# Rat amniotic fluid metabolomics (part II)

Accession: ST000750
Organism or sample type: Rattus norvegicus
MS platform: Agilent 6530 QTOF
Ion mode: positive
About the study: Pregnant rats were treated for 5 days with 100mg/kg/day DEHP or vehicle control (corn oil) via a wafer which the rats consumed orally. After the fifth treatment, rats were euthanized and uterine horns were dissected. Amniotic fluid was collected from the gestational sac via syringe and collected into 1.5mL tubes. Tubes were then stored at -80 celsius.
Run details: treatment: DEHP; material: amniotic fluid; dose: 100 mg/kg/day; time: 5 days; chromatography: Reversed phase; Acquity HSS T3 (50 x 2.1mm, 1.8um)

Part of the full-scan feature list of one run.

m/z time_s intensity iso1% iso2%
788.522 1468 1.6e4 - -
830.568 1468 1.6e5 50 16
808.585 1468 7.9e4 50 15
423.770 1468 4.1e4 53 -
768.550 1470 1.5e4 50 -
430.380 1471 2.7e4 - -
452.363 1471 2.3e4 33 7
429.373 1471 1.9e4 - -
431.386 1471 1.5e4 23 -
748.530 1472 2.6e4 52 16
393.741 1472 1.8e4 49 -
770.516 1472 1.4e4 48 18
806.568 1476 1.5e5 49 -
753.590 1476 1.5e5 47 13
784.586 1476 7.3e4 50 16
731.607 1476 5.6e4 48 13
385.282 1476 4.0e4 47 -
411.770 1476 3.7e4 49 -
369.353 1476 1.1e5 28 5
725.531 1476 2.9e4 28 7
740.557 1476 2.5e4 48 23
423.771 1476 2.1e4 54 -
562.518 1476 2.0e4 41 12
747.528 1476 1.3e4 - -
695.575 1477 7.8e4 51 13
724.529 1477 6.3e4 48 13
381.742 1477 4.1e4 48 -
671.575 1477 4.0e4 49 15
788.556 1477 3.6e4 55 25
881.757 1477 2.8e4 59 22
746.514 1477 2.0e4 - -
774.542 1478 1.6e4 50 23
818.530 1480 1.5e4 52 -
756.553 1481 3.2e5 44 11
734.571 1481 1.7e5 44 11
386.762 1481 8.7e4 45 -
753.548 1481 1.9e4 87 -
757.048 1481 1.7e4 - -
824.538 1481 1.5e4 49 -
814.532 1482 1.4e4 - -
